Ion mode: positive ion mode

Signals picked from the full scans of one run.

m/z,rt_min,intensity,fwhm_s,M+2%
115.968,7.81,2.0e1,4,-
143.965,7.82,1.3e1,6,-
171.993,7.84,1.7e1,13,-
115.964,7.85,2.3e1,6,-
186.959,7.86,4.9e1,10,-
158.004,7.86,3.0e1,4,-
111.519,7.88,1.6e1,2,-
552.325,7.89,3.6e1,8,-
679.259,7.91,4.7e1,6,-
682.259,7.91,3.8e1,3,-
617.223,7.91,2.4e1,3,-
184.988,7.91,1.4e1,3,-
602.348,7.92,6.3e1,6,-
680.267,7.92,5.9e1,6,-
643.258,7.92,1.8e1,4,-
506.279,7.93,2.0e1,5,-
738.171,7.93,1.8e1,4,-
1223.550,7.94,4.5e1,4,-
1222.544,7.94,3.5e1,4,-
616.372,7.94,2.8e1,3,-
620.218,7.94,2.1e1,6,-
1169.632,7.94,1.7e1,3,-
127.037,7.94,1.3e1,4,-
640.250,7.95,6.4e1,4,-
641.245,7.95,4.4e1,7,-
623.274,7.95,3.2e1,4,-
127.041,7.95,2.0e1,6,-
577.214,7.95,1.2e1,5,-
905.315,7.96,1.5e1,4,-
485.284,7.97,6.3e1,5,-
565.294,7.97,4.9e1,6,-
637.237,7.97,4.3e1,5,-
583.304,7.97,2.5e1,6,-
312.121,7.97,2.3e1,4,-
512.261,7.97,2.0e1,3,-
495.275,7.97,1.2e1,4,-
511.272,7.97,4.5e1,4,-
169.975,7.97,2.2e1,4,-
139.987,7.99,2.0e1,10,-
302.260,8.00,3.1e1,2,-
143.967,8.02,1.5e1,5,-
112.960,8.02,1.8e1,10,-
111.985,8.03,2.7e1,4,-
114.972,8.04,1.3e1,11,-
679.260,8.05,2.4e1,4,-
607.306,8.05,1.5e1,5,-
257.228,8.08,2.3e1,4,-
557.166,8.08,2.3e1,7,-
111.982,8.09,2.8e1,6,-
141.960,8.10,5.0e1,19,-
171.997,8.10,1.6e1,11,-
184.991,8.11,1.2e1,4,-
111.518,8.12,1.5e1,9,-
159.963,8.13,1.2e1,5,-
128.952,8.13,6.7e1,25,-
169.979,8.13,2.5e1,8,-
143.963,8.13,1.2e1,4,-
158.003,8.14,3.3e1,13,-
100.508,8.15,2.2e1,23,-
145.930,8.15,1.2e1,3,-
112.016,8.16,4.7e1,29,-
149.024,8.16,3.7e1,4,-
569.160,8.18,1.6e1,4,-
143.959,8.18,1.2e1,3,-
110.020,8.19,2.5e1,10,-
186.959,8.19,5.7e1,11,-
130.005,8.22,1.5e1,4,-
128.952,8.24,6.6e1,40,-
303.879,8.24,1.4e1,4,-
182.976,8.24,2.1e1,4,-
112.518,8.25,1.1e1,3,-
115.965,8.28,2.2e1,14,-
175.150,8.29,1.2e1,5,-
228.196,8.30,5.1e1,7,-
102.013,8.31,1.2e1,4,-
111.984,8.34,2.7e1,9,-
117.964,8.35,1.2e1,6,-
100.509,8.36,2.2e1,12,-
114.966,8.37,1.4e1,3,-
111.521,8.37,1.3e1,12,-
241.888,8.38,1.5e1,10,-
503.244,8.40,1.9e1,5,-
158.000,8.41,2.9e1,7,-
102.015,8.42,1.2e1,4,-
547.281,8.46,1.8e1,4,-
112.960,8.46,1.6e1,10,-
111.984,8.46,2.8e1,5,-
102.010,8.46,1.3e1,7,-
258.883,8.49,1.4e1,3,-
158.002,8.52,2.3e1,5,-
158.006,8.52,3.2e1,8,-
141.962,8.53,4.9e1,14,-
241.885,8.54,2.0e1,5,-
113.965,8.56,6.9e1,12,-
110.018,8.57,3.0e1,27,-
169.979,8.57,2.0e1,4,-
503.240,8.57,1.8e1,8,-
143.962,8.57,1.5e1,5,-
111.521,8.57,1.4e1,6,-
130.008,8.58,1.7e1,18,-
